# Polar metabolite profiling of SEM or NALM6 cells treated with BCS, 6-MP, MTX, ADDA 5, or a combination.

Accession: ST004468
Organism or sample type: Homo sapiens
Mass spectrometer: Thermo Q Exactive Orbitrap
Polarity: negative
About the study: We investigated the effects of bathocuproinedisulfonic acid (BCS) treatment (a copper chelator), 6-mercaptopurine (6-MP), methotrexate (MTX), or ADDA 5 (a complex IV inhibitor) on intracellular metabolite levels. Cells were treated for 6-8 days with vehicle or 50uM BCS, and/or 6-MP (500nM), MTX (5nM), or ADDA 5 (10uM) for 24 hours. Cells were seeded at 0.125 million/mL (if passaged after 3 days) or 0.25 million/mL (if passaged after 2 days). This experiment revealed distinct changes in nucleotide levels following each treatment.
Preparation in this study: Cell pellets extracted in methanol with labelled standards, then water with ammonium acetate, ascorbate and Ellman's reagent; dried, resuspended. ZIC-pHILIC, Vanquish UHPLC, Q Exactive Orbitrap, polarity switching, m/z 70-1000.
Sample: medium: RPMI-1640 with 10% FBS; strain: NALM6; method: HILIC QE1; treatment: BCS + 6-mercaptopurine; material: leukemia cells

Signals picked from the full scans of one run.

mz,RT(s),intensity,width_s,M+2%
202.987,230,3.2e6,11,-
168.046,230,3.0e6,6,-
192.979,230,2.9e6,6,-
120.999,230,2.9e6,6,-
173.007,230,2.8e6,13,-
394.916,230,2.8e6,6,-
220.974,230,2.3e6,7,-
174.015,230,2.2e6,6,-
87.996,230,2.0e6,8,-
170.980,230,1.8e6,5,-
174.099,230,1.7e6,8,-
151.994,230,1.7e6,10,-
310.978,230,1.7e6,3,-
94.996,230,1.6e6,8,-
626.953,230,1.5e6,5,-
111.986,230,1.4e6,6,-
365.975,230,1.3e6,4,-
262.979,230,1.2e6,6,-
237.977,230,1.2e6,10,-
303.007,230,1.1e6,5,-
94.981,230,1.1e6,6,-
492.933,230,8.6e5,6,-
225.997,231,3.7e6,5,-
305.979,231,9.6e5,4,-
275.014,231,9.3e5,5,-
307.001,232,2.6e6,6,-
258.996,232,1.4e6,6,-
263.972,232,1.1e6,6,-
302.015,232,7.1e5,8,-
627.946,232,6.6e5,5,-
261.660,233,2.0e6,19,-
135.030,233,1.6e6,8,-
394.763,234,6.2e5,9,-
234.970,235,4.4e6,3,-
232.993,235,3.8e6,4,-
228.997,235,3.6e6,3,-
128.035,235,3.4e6,10,-
225.997,235,2.9e6,4,-
257.952,235,2.1e6,3,-
91.728,235,2.0e6,5,-
262.983,235,1.9e6,9,-
228.008,235,1.6e6,4,-
105.019,235,1.3e6,8,-
220.974,235,1.2e6,3,-
322.981,235,1.1e6,13,-
122.025,235,9.9e5,8,-
426.954,236,5.5e5,5,-
261.974,240,7.0e6,11,-
228.979,240,5.7e6,6,-
228.997,240,5.6e6,6,-
229.959,240,4.4e6,7,-
259.963,240,2.7e6,6,-
247.978,240,2.2e6,6,-
395.174,240,1.8e6,5,-
364.992,240,1.5e6,14,-
243.991,240,1.2e6,6,-
261.668,241,2.3e6,8,-
277.975,241,7.0e6,6,-
256.975,241,6.0e6,4,-
260.969,241,5.1e6,6,-
236.969,241,4.3e6,6,-
262.989,241,3.5e6,6,-
225.997,241,3.4e6,6,-
241.975,241,1.7e6,5,-
302.016,241,1.4e6,4,-
128.035,244,3.5e6,25,-
625.950,246,7.3e6,7,-
627.947,246,1.3e6,6,-
286.972,246,7.0e5,6,-
258.008,246,4.1e6,5,-
257.952,246,2.8e6,4,-
394.909,246,1.4e6,10,-
364.992,246,1.4e6,4,-
171.988,248,6.6e6,8,-
175.010,248,6.6e6,6,-
277.976,248,6.5e6,6,-
162.002,248,6.4e6,6,-
305.971,248,6.0e6,5,-
112.987,248,5.9e6,6,-
260.969,248,5.8e6,8,-
164.989,248,4.3e6,8,-
185.969,248,4.3e6,8,-
164.018,248,4.2e6,6,-
201.021,248,4.0e6,8,-
263.972,248,2.8e6,3,-
247.978,248,2.4e6,4,-
310.977,248,1.4e6,3,-
241.974,248,1.4e6,3,-
156.001,248,1.3e6,8,-
261.997,249,5.7e6,6,-
228.997,249,4.9e6,8,-
91.728,249,2.2e6,11,-
105.020,249,1.9e6,11,-
243.991,249,1.6e6,6,-
260.003,249,1.4e6,8,-
302.015,249,1.4e6,12,-
366.971,251,2.1e6,5,-
291.975,251,1.9e6,8,-
261.990,252,1.7e6,6,-
395.177,252,1.6e6,16,-
262.978,252,1.3e6,5,-
261.669,254,2.2e6,8,-
262.984,254,9.8e5,7,-
416.948,255,1.1e6,5,-
273.985,255,7.1e5,5,-
305.979,255,6.9e5,5,-
228.979,256,6.3e6,4,-
625.950,256,5.6e6,4,-
245.972,256,5.4e6,4,-
398.956,256,5.0e6,5,-
259.965,256,1.1e6,5,-
233.987,256,9.9e5,6,-
321.985,257,7.4e6,7,-
233.977,259,4.6e6,6,-
258.008,259,4.5e6,5,-
164.989,259,3.9e6,6,-
200.013,259,3.1e6,6,-
812.921,259,2.9e6,8,-
232.986,259,2.9e6,6,-
395.015,259,2.1e6,10,-
237.977,259,1.4e6,10,-
286.972,259,1.2e6,10,-
201.002,260,7.0e6,6,-
185.969,260,5.0e6,8,-
154.963,260,5.0e6,17,-
153.991,260,4.8e6,14,-
382.966,260,4.8e6,6,-
208.974,260,4.7e6,6,-
257.960,260,4.2e6,10,-
155.976,260,3.7e6,6,-
188.984,260,3.6e6,6,-
257.871,260,3.3e6,5,-
201.021,260,3.1e6,6,-
229.016,260,3.0e6,7,-
205.974,260,3.0e6,10,-
394.753,260,2.9e6,12,-
184.023,260,2.8e6,6,-
353.975,260,2.6e6,8,-
124.987,260,2.6e6,6,-
120.999,260,2.6e6,6,-
189.979,260,2.4e6,6,-
88.105,260,2.3e6,6,-
310.977,260,1.7e6,7,-
275.014,260,1.6e6,14,-
277.975,262,7.0e6,5,-
234.970,262,6.1e6,6,-
260.969,262,6.0e6,16,-
262.989,262,5.2e6,8,-
130.088,262,4.3e6,11,-
256.974,262,4.0e6,6,-
263.972,262,1.8e6,11,-
625.950,263,5.4e6,10,-
261.974,265,6.8e6,5,-
305.979,265,1.4e6,5,-
641.945,266,3.4e6,11,-
212.984,267,7.2e6,40,-
134.007,267,5.5e6,10,-
82.996,267,5.3e6,11,-
208.974,267,4.8e6,11,-
174.002,267,3.9e6,19,-
197.481,267,3.9e6,17,-
129.019,267,3.0e6,16,-
168.046,267,2.7e6,10,-
237.977,267,1.8e6,4,-
394.760,267,1.8e6,10,-
92.998,267,1.8e6,6,-
228.979,268,7.0e6,8,-
87.997,268,7.0e6,13,-
185.969,268,5.9e6,10,-
278.984,268,5.5e6,19,-
245.972,268,5.5e6,4,-
154.963,268,5.5e6,8,-
155.976,268,5.2e6,11,-
87.995,268,4.4e6,13,-
202.987,268,3.8e6,11,-
352.981,268,3.7e6,12,-
78.906,268,3.6e6,6,-
198.002,268,3.6e6,10,-
164.018,268,3.1e6,6,-
120.999,268,2.7e6,11,-
345.002,268,1.8e6,6,-
626.953,268,1.2e6,5,-
426.956,268,1.0e6,9,-
410.960,269,2.7e6,5,-
322.980,269,8.1e5,5,-
306.967,270,5.7e6,19,-
258.004,270,5.7e6,19,-
177.979,270,5.1e6,10,-
205.974,270,4.5e6,8,-
225.997,270,4.1e6,10,-
246.985,270,3.9e6,8,-
258.012,270,3.4e6,11,-
88.105,270,3.2e6,16,-
220.974,270,2.6e6,6,-
395.941,270,2.5e6,10,-
247.978,270,2.5e6,11,-
335.017,270,1.9e6,10,-
399.961,270,1.6e6,13,-
416.948,270,1.2e6,4,-
153.992,271,5.9e6,10,-
